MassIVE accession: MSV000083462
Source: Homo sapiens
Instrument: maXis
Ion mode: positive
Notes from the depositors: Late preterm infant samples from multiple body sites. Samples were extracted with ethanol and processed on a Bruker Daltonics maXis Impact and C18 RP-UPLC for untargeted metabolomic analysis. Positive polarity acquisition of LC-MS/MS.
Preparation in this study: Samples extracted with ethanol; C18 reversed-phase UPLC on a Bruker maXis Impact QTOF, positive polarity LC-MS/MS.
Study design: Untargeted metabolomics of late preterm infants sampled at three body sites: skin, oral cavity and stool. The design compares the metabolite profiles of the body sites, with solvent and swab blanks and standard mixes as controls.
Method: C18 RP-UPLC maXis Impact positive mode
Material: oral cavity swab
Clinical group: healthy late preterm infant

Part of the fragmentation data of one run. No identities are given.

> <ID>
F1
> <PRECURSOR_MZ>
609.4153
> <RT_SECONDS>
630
# m/e;intensity
117.092;4
155.079;4
174.073;7
203.093;4
232.114;5
233.115;4
249.062;4
261.133;3
313.200;4
331.212;3
371.242;3
380.251;3
389.250;7
409.268;3
438.290;4
438.792;3
447.293;8
481.231;3
505.337;6
563.374;6
564.376;3
609.415;100

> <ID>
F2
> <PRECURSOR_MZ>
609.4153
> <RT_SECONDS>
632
# m/e;intensity
117.093;4
174.073;5
175.072;3
175.134;3
203.094;7
232.116;5
249.062;4
261.136;3
313.200;3
331.210;3
365.150;3
389.252;8
409.268;4
438.290;4
438.788;2
447.294;8
448.296;3
467.308;3
496.335;3
505.338;9
563.377;8
609.415;100

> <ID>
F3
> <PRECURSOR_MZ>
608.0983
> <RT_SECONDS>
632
# m/e;intensity
117.092;44
155.079;41
174.073;44
175.135;27
203.094;34
232.115;56
249.066;23
261.137;29
331.211;26
351.226;26
365.149;22
371.241;23
380.245;23
389.254;78
409.269;39
438.291;42
447.295;100
467.309;25
496.836;31
505.335;71
525.351;23
563.379;65

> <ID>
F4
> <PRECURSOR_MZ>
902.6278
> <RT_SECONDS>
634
# m/e;intensity
99.082;4
115.075;3
117.091;9
157.107;4
157.122;6
175.134;6
186.125;8
215.145;4
233.177;5
389.252;7
447.293;10
505.335;10
563.378;9
621.418;9
622.427;3
679.463;9
680.466;5
737.503;9
738.507;3
795.544;7
853.589;6
902.628;100

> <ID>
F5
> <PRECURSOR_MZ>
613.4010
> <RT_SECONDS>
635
# m/e;intensity
174.072;18
175.072;9
203.093;14
207.016;7
209.033;12
232.114;12
247.046;11
249.064;14
261.134;9
307.105;9
365.150;11
389.253;7
423.190;10
481.231;8
505.332;9
563.378;9
597.318;10
609.750;34
610.083;100
610.418;52
610.755;18
611.089;6

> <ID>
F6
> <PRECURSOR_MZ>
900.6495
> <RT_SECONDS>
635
# m/e;intensity
99.081;31
115.076;23
117.091;89
157.105;44
157.122;52
175.133;100
186.125;44
215.146;30
233.175;50
291.216;22
331.211;24
389.252;56
447.295;63
505.335;77
563.381;94
621.421;81
622.419;32
679.461;77
737.504;78
738.509;33
795.544;50
853.581;37

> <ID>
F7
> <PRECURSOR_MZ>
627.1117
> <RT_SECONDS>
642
# m/e;intensity
117.092;45
157.105;22
174.073;37
175.135;32
203.093;24
233.177;24
313.199;24
331.212;29
351.229;27
371.244;26
380.246;22
389.253;61
409.270;49
438.793;35
447.295;71
467.316;50
496.331;32
505.337;65
563.378;60
621.419;66
622.423;31
624.035;100

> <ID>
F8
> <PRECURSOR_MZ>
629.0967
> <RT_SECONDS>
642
# m/e;intensity
117.092;6
174.072;3
175.133;4
232.115;4
249.065;3
261.135;4
313.200;3
331.208;3
371.240;5
380.247;5
389.254;7
409.268;5
438.291;7
447.292;9
467.308;7
496.330;4
496.831;3
505.334;9
563.379;7
621.422;11
622.426;3
629.096;100

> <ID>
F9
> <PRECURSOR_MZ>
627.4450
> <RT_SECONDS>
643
# m/e;intensity
117.092;59
155.080;25
174.073;32
175.134;45
186.126;32
203.092;33
233.176;31
313.200;35
371.242;33
380.247;44
389.251;61
409.268;43
438.287;47
447.293;100
467.308;44
496.332;35
505.332;73
563.377;69
564.384;26
621.418;89
622.427;26
624.034;37

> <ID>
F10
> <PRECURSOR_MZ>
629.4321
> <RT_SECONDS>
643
# m/e;intensity
117.092;9
174.071;5
175.135;7
203.093;5
249.065;5
331.211;5
371.241;6
380.250;7
389.251;13
409.269;8
409.770;5
438.291;12
438.791;6
447.295;17
467.307;7
496.332;7
505.334;16
525.353;7
563.379;12
564.379;5
621.419;14
629.432;100

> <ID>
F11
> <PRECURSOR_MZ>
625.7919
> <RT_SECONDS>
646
# m/e;intensity
117.091;20
175.135;16
186.124;11
313.199;11
331.210;10
351.227;9
380.246;16
389.253;27
409.270;14
409.769;10
438.289;16
447.294;35
467.310;16
496.333;10
505.334;25
541.010;11
563.378;24
621.420;25
622.031;61
622.423;10
623.032;100
624.034;18

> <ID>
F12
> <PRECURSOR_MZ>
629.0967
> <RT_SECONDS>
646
# m/e;intensity
117.092;6
174.073;5
175.135;4
203.093;4
249.064;4
313.202;4
331.211;4
371.244;3
380.247;6
389.251;10
409.267;7
438.291;7
447.293;11
467.310;5
496.332;4
505.337;11
506.340;3
525.351;4
563.376;9
621.419;10
622.420;3
629.098;100

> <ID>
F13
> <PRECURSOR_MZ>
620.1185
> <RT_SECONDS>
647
# m/e;intensity
117.091;15
175.133;15
331.953;10
351.227;8
380.249;13
389.251;21
393.972;15
409.270;15
409.771;9
413.979;13
415.978;16
438.290;13
447.294;25
455.991;16
467.308;9
467.811;8
475.995;19
477.989;38
505.335;19
540.005;100
558.017;32
563.376;13

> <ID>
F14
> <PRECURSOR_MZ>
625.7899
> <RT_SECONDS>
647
# m/e;intensity
117.091;20
175.134;13
313.202;11
331.212;10
371.240;9
380.249;16
389.251;26
409.271;19
409.771;9
438.288;15
447.296;34
467.312;18
496.334;10
505.336;25
525.353;9
540.006;15
541.010;10
563.378;23
621.419;25
622.029;64
623.033;100
624.036;16

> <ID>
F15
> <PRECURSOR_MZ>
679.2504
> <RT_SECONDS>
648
# m/e;intensity
337.106;49
338.108;10
339.112;2
365.137;100
366.139;23

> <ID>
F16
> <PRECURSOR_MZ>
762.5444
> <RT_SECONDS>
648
# m/e;intensity
117.091;100
175.133;66
186.124;65
215.147;44
233.175;37
380.249;49
389.251;60
409.271;80
438.291;59
447.294;64
467.308;59
467.812;39
496.332;62
496.832;35
505.333;58
525.349;49
525.853;36
554.379;40
563.380;64
621.419;52
679.462;57
737.506;56

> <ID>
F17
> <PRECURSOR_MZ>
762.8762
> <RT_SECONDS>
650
# m/e;intensity
99.081;41
117.091;100
157.124;37
175.133;92
186.125;77
233.176;53
380.247;37
389.251;54
409.267;53
438.290;50
447.293;75
467.308;54
496.333;77
496.833;43
505.332;69
525.355;53
525.853;45
563.378;70
621.424;59
679.463;72
737.503;77
738.510;41

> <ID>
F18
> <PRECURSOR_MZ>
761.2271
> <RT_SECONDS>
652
# m/e;intensity
117.091;100
157.123;41
175.133;72
186.126;47
233.175;56
380.247;63
389.252;50
409.269;55
438.288;68
438.791;51
447.294;92
467.313;100
467.813;46
496.331;66
505.336;72
525.351;58
525.856;49
554.376;41
563.377;51
621.417;57
679.459;52
737.503;64

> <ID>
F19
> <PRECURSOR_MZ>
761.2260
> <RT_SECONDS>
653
# m/e;intensity
99.081;45
117.092;88
175.134;90
186.125;47
233.178;59
380.246;57
389.253;63
409.269;77
438.289;85
447.294;90
467.312;100
467.813;42
496.332;68
496.834;46
505.335;66
525.355;74
554.378;43
563.378;60
621.423;79
679.458;85
680.468;42
737.503;76

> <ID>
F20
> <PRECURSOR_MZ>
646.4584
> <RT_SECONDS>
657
# m/e;intensity
115.076;33
117.092;78
157.103;28
175.134;58
186.125;39
313.200;33
337.107;63
351.228;31
371.243;35
380.247;43
389.251;76
409.268;63
438.290;62
438.787;31
447.292;100
448.301;29
467.310;63
496.330;32
505.336;89
525.349;32
563.374;71
621.420;73

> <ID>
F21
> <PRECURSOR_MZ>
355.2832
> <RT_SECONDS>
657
# m/e;intensity
105.033;10
159.003;4
355.282;100

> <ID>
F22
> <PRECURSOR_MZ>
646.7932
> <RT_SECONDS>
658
# m/e;intensity
99.081;27
117.092;68
175.133;50
186.125;27
233.174;29
313.197;26
331.211;34
337.105;71
351.225;29
371.244;33
389.252;70
409.268;49
438.291;48
447.293;100
448.299;30
467.312;56
496.332;38
505.338;72
525.354;31
563.379;64
564.381;28
621.419;81

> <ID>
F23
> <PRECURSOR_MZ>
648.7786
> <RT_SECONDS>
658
# m/e;intensity
117.092;12
175.133;9
313.199;8
337.106;32
351.228;7
371.241;6
380.247;14
389.253;19
409.269;14
438.291;14
438.790;7
447.293;24
448.299;6
467.310;12
467.813;6
496.332;10
505.336;17
506.336;6
525.353;9
563.378;17
621.419;16
648.780;100

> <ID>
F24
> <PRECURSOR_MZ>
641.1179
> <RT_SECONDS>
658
# m/e;intensity
99.081;23
115.076;35
117.092;59
157.102;29
175.133;58
186.124;34
233.175;31
313.198;26
371.244;22
380.248;44
389.255;55
409.270;39
429.288;22
438.290;46
438.793;25
447.294;100
467.312;44
496.333;40
505.338;78
525.357;25
563.380;58
621.420;64

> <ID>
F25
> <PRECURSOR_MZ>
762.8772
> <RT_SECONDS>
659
# m/e;intensity
117.091;100
157.123;48
175.134;75
186.125;49
233.175;51
380.248;59
389.252;66
409.268;67
409.769;36
438.289;74
447.293;78
467.311;96
467.810;46
496.332;73
496.832;37
505.336;66
525.352;60
554.375;49
563.376;60
621.419;64
679.461;62
737.505;76

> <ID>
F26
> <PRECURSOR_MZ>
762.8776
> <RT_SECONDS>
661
# m/e;intensity
117.091;100
157.123;41
175.135;70
186.125;42
233.177;47
380.246;39
389.251;45
409.268;72
438.289;79
438.793;44
447.293;66
467.311;76
467.814;49
496.331;64
505.336;69
525.355;57
563.379;58
583.394;33
621.417;63
622.420;32
679.463;65
737.504;61

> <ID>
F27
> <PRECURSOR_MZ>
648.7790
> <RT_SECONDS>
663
# m/e;intensity
117.091;10
175.135;8
313.199;6
331.210;7
337.105;15
351.226;7
371.243;7
380.247;8
389.253;15
409.269;10
438.290;13
438.792;6
447.293;20
448.294;6
467.311;12
467.811;5
496.332;8
505.336;15
525.349;5
563.377;13
621.420;17
648.779;100

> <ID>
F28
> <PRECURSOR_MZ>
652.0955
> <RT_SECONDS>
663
# m/e;intensity
174.074;6
203.094;7
204.091;4
232.113;7
247.049;5
249.064;6
307.106;6
337.106;31
338.109;5
365.146;5
423.190;4
447.292;5
481.229;4
505.339;4
563.377;5
621.419;6
648.108;5
648.444;83
648.780;100
649.114;56
649.450;18
649.781;6

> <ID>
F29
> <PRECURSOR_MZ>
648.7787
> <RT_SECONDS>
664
# m/e;intensity
117.092;10
175.133;6
313.199;7
331.211;6
337.106;15
351.228;6
371.241;6
380.247;10
389.253;15
409.270;13
438.287;10
438.793;7
447.294;20
467.312;9
496.333;8
505.335;16
506.339;6
525.350;7
563.380;14
621.420;16
622.424;6
648.779;100

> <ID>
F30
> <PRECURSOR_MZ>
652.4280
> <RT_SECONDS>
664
# m/e;intensity
99.081;8
174.073;10
203.093;11
232.115;16
247.049;7
249.064;11
261.134;11
307.106;9
337.106;75
338.108;14
365.143;8
389.249;7
423.191;9
447.296;8
505.334;8
563.377;10
621.420;13
648.448;13
648.778;72
649.112;100
649.448;45
649.778;11

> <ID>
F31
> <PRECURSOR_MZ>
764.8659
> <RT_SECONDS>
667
# m/e;intensity
117.092;17
175.133;13
186.124;18
380.247;16
389.250;16
409.267;23
409.770;13
438.289;25
438.792;15
447.293;21
467.310;26
467.814;13
496.331;25
496.834;13
505.336;19
525.351;20
554.372;18
563.378;14
621.422;16
679.461;22
737.504;20
764.862;100

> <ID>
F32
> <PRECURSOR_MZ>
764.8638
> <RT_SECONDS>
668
# m/e;intensity
99.080;12
117.092;14
175.133;13
186.126;15
380.249;14
389.253;17
409.269;20
438.290;26
447.293;21
467.312;23
467.814;13
496.332;25
496.834;14
505.336;17
525.352;19
554.375;15
563.379;15
583.390;12
621.421;14
679.464;18
737.502;21
764.863;100

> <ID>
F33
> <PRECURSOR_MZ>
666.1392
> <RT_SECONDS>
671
# m/e;intensity
115.075;65
117.091;85
157.121;42
175.134;64
186.126;35
215.146;34
233.176;35
313.199;41
331.210;33
371.238;33
389.253;81
409.270;63
438.291;65
447.294;100
467.311;51
467.812;43
496.333;73
505.337;84
525.354;49
563.377;86
621.421;97
663.465;63

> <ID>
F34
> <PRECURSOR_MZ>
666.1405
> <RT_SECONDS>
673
# m/e;intensity
99.082;23
115.076;24
117.092;72
175.133;42
186.124;25
233.176;36
313.198;27
380.248;48
389.250;57
409.268;59
438.288;56
438.791;24
447.293;100
467.311;49
467.815;23
496.331;42
496.836;32
505.336;75
525.351;23
563.378;75
564.377;27
621.421;66

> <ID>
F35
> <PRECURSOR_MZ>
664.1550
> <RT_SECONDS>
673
# m/e;intensity
117.092;66
175.133;56
186.124;28
233.174;36
313.201;30
351.227;26
380.246;50
389.252;75
409.269;53
409.770;25
438.290;54
438.791;34
447.293;100
467.312;53
467.812;33
496.330;47
505.338;69
506.337;29
525.354;24
563.377;69
621.418;66
622.420;28

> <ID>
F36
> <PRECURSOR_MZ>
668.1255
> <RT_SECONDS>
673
# m/e;intensity
117.092;11
175.134;7
186.125;9
233.175;7
313.201;6
351.224;8
380.247;13
389.251;19
409.269;14
409.773;6
438.291;19
438.789;7
447.294;23
467.311;13
496.332;10
496.836;7
505.337;17
525.352;8
563.377;13
621.419;16
622.422;7
668.127;100

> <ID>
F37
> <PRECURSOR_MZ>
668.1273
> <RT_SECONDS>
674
# m/e;intensity
117.092;12
175.135;8
186.124;7
313.201;6
351.225;7
371.242;7
380.247;11
389.254;19
409.269;17
438.288;13
447.295;22
448.296;6
467.313;12
467.812;9
496.333;14
496.830;7
505.333;16
525.354;9
563.375;17
621.421;15
622.427;7
668.126;100

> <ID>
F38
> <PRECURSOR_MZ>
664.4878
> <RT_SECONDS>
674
# m/e;intensity
115.075;35
117.092;77
157.122;43
175.133;66
186.125;35
233.176;43
371.241;38
380.248;76
389.251;84
409.268;84
409.770;39
438.289;71
438.791;37
447.292;100
467.311;67
467.813;42
496.331;48
505.335;94
525.355;39
563.378;100
621.418;82
622.424;34

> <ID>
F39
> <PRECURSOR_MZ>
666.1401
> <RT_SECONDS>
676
# m/e;intensity
99.080;24
117.091;69
175.134;47
233.176;35
313.200;24
331.209;24
371.241;25
380.248;43
380.749;24
389.252;70
409.269;49
409.768;27
438.289;66
447.294;100
467.312;59
467.814;28
496.333;39
505.335;83
525.353;27
563.377;70
621.420;82
622.421;24

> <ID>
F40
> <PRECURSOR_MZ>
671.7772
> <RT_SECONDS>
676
# m/e;intensity
155.080;5
174.073;12
175.134;4
203.094;10
207.018;4
232.116;8
249.064;11
261.135;5
290.157;4
307.105;7
365.147;6
389.253;4
423.188;5
505.331;6
563.375;7
597.317;6
621.421;7
667.793;16
668.125;100
668.459;81
668.793;38
669.128;12

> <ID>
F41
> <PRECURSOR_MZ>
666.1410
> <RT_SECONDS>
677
# m/e;intensity
117.092;61
175.134;42
186.125;29
233.175;29
313.200;30
331.211;28
371.242;24
380.247;52
389.251;64
409.267;54
438.290;54
438.791;28
447.294;100
448.297;24
467.311;63
467.812;27
496.331;36
505.334;75
506.340;27
525.351;31
563.377;67
621.420;64

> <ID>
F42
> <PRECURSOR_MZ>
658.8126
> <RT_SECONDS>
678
# m/e;intensity
117.092;97
157.122;31
175.134;86
233.178;29
331.211;32
351.226;27
371.244;29
380.248;49
380.749;27
389.252;78
409.267;64
409.770;32
438.290;68
438.790;32
447.293;100
467.310;72
496.334;39
505.334;80
525.352;41
554.372;36
563.378;52
621.418;46

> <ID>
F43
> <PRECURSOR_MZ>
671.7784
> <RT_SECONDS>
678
# m/e;intensity
155.079;8
174.074;13
203.092;6
232.114;9
233.116;6
247.049;6
249.065;9
261.136;7
307.100;5
365.149;8
481.233;6
505.331;6
539.274;8
563.376;8
597.313;6
621.419;11
655.355;5
667.794;12
668.126;88
668.461;100
668.794;47
669.132;13

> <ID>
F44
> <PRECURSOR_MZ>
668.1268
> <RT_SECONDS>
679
# m/e;intensity
117.092;9
175.134;7
313.201;5
331.210;5
371.242;6
380.247;9
389.252;14
409.268;12
409.771;6
438.289;12
438.793;6
447.293;19
467.311;11
467.815;6
496.332;10
505.336;15
525.353;6
554.375;5
563.378;13
621.419;12
622.424;6
668.127;100

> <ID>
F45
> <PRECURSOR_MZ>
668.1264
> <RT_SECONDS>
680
# m/e;intensity
117.092;10
175.134;6
186.125;5
313.200;5
351.227;6
371.241;6
380.247;9
389.251;13
409.269;15
409.771;5
438.288;15
438.790;6
447.294;17
467.312;13
467.811;7
496.332;9
505.335;13
525.354;8
563.378;13
621.420;15
622.426;5
668.126;100

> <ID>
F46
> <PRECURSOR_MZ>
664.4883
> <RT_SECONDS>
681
# m/e;intensity
117.092;71
175.134;61
186.126;37
233.175;36
313.201;28
351.226;30
371.242;27
380.247;54
389.252;98
409.268;62
409.771;31
438.289;61
438.793;33
447.295;100
467.309;63
467.812;35
496.331;44
505.336;90
525.354;45
563.377;74
621.420;79
622.423;29

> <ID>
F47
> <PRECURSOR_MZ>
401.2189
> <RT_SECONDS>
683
# m/e;intensity
115.963;10
116.970;4
117.959;8
133.975;8
163.077;5
191.140;7
208.037;4
247.934;4
248.075;6
264.105;9
271.110;7
325.150;4
352.678;28
353.183;14
353.676;14
354.185;4
399.308;100

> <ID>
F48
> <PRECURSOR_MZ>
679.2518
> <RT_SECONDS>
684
# m/e;intensity
117.091;3
337.106;40
338.110;8
365.137;100
366.140;23
367.141;3
495.268;5
505.336;2
551.331;4
552.338;2
563.377;2
607.393;4
663.457;2
676.785;6
677.122;4
677.454;3

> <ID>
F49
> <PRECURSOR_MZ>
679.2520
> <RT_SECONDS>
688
# m/e;intensity
115.075;4
117.091;3
175.133;5
337.105;44
338.110;9
365.137;100
366.140;23
367.141;3
387.234;2
389.249;3
437.285;2
438.285;4
445.274;2
447.293;5
467.307;2
505.339;3
554.380;2
563.375;2
621.417;3
676.784;8
677.129;6
677.462;7

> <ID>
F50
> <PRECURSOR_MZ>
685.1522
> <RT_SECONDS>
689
# m/e;intensity
117.091;62
157.103;44
186.126;48
282.281;35
313.200;34
351.230;34
380.248;39
389.251;70
409.269;80
409.768;38
438.285;56
438.791;37
447.295;90
467.308;66
496.334;47
505.335;68
506.346;32
554.368;35
563.374;90
621.419;61
679.459;100
680.464;40

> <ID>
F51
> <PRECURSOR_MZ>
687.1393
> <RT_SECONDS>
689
# m/e;intensity
117.092;10
157.123;4
175.134;5
186.124;5
282.279;5
371.242;4
380.248;5
389.253;10
409.267;8
438.290;10
447.293;12
467.308;9
467.815;5
496.332;8
505.336;12
525.351;5
563.371;7
621.417;9
679.458;8
680.464;5
685.434;4
687.138;100

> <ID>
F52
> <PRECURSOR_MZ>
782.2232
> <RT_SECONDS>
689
# m/e;intensity
99.081;63
108.087;55
117.091;100
157.122;61
175.133;81
186.124;55
233.177;64
380.246;74
409.270;83
438.289;91
447.291;89
467.312;77
496.334;67
496.835;77
505.336;73
525.351;57
554.374;69
563.378;64
583.393;55
621.418;86
679.459;64
737.501;75

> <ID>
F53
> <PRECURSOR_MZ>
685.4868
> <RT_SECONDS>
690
# m/e;intensity
99.081;29
117.091;64
175.133;44
186.125;36
233.174;26
331.211;31
380.251;46
389.252;64
409.269;62
409.774;33
438.288;62
447.293;100
467.311;67
467.816;30
496.329;49
505.336;82
525.350;44
563.379;69
564.382;28
621.419;64
679.457;86
680.462;29

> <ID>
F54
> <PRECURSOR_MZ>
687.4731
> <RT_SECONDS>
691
# m/e;intensity
117.093;9
175.134;8
313.199;6
351.225;6
380.245;9
389.252;11
409.267;11
438.289;14
438.793;6
447.293;16
467.310;13
467.808;7
496.331;13
496.835;5
505.337;12
525.353;8
554.374;6
563.376;10
564.378;5
621.418;14
679.461;12
687.473;100

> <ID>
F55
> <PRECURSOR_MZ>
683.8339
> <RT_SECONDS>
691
# m/e;intensity
115.076;34
117.092;71
175.133;40
186.125;34
233.174;34
366.139;52
380.247;68
389.251;83
409.269;78
438.290;82
438.793;40
447.293;100
467.310;63
467.811;40
496.329;69
496.831;37
505.335;89
525.355;46
563.375;95
621.418;78
679.461;97
680.460;43

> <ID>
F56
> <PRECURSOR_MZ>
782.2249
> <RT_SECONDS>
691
# m/e;intensity
99.082;40
117.092;100
157.104;36
157.124;42
175.134;64
186.124;42
233.174;48
380.250;49
389.253;54
409.268;41
438.290;50
447.292;86
467.312;53
467.808;43
496.327;81
505.333;47
525.353;64
563.379;60
583.894;33
621.417;57
679.461;59
737.507;69

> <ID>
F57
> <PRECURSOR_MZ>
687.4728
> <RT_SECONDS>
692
# m/e;intensity
117.092;9
157.105;7
175.134;8
313.200;5
380.248;12
389.252;13
409.267;11
409.772;6
438.290;15
438.790;7
447.294;16
467.310;14
467.813;7
496.331;11
496.833;7
505.335;12
525.351;8
563.378;11
621.418;12
679.462;14
680.463;5
687.474;100

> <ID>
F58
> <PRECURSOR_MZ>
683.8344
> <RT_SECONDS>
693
# m/e;intensity
99.081;33
117.091;67
175.134;63
186.125;35
233.176;50
365.139;35
366.140;46
380.245;47
389.251;81
409.268;71
409.770;39
438.291;96
438.790;43
447.293;100
467.310;60
496.331;61
496.829;33
505.334;86
525.351;47
563.376;75
621.420;80
679.461;95

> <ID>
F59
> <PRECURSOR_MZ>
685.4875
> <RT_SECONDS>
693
# m/e;intensity
117.092;69
157.122;31
175.133;49
186.125;35
351.225;31
380.249;49
389.252;84
409.268;69
438.289;70
438.792;36
447.293;100
467.312;61
467.812;32
496.331;56
505.337;91
506.340;28
525.352;39
525.856;28
563.377;69
621.419;69
622.424;31
679.461;87

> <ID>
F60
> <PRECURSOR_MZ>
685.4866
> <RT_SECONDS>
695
# m/e;intensity
117.092;64
175.134;48
186.125;28
351.228;28
371.242;31
380.247;58
389.252;76
409.268;64
409.770;34
438.288;89
438.790;32
447.295;94
448.296;29
467.309;79
467.811;33
496.332;48
505.337;100
525.354;39
563.379;77
621.419;73
679.461;93
680.462;33

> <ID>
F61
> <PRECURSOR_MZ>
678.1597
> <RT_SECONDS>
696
# m/e;intensity
115.075;6
117.091;17
175.134;11
233.176;6
313.200;8
337.106;47
338.108;6
351.227;7
365.136;100
366.142;18
380.248;11
389.250;12
409.267;14
438.289;13
447.292;17
467.311;9
496.332;10
505.332;13
525.352;8
525.853;6
563.377;9
621.419;11

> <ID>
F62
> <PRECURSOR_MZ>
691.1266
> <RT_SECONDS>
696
# m/e;intensity
174.073;4
203.093;4
232.113;4
233.115;3
249.062;3
261.137;3
307.107;3
365.150;2
481.235;3
505.332;4
563.377;4
597.312;3
621.422;4
679.455;4
686.817;3
687.138;18
687.374;2
687.474;100
687.807;86
688.143;40
688.474;12
688.810;5

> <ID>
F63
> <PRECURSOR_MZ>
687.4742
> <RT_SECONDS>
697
# m/e;intensity
117.092;8
175.133;5
380.248;9
389.252;11
409.268;10
409.772;5
438.289;11
438.790;7
447.294;13
467.311;13
467.812;5
496.332;10
496.834;7
505.336;13
525.351;8
554.373;6
563.377;11
621.420;11
622.424;5
679.459;13
680.464;6
687.474;100
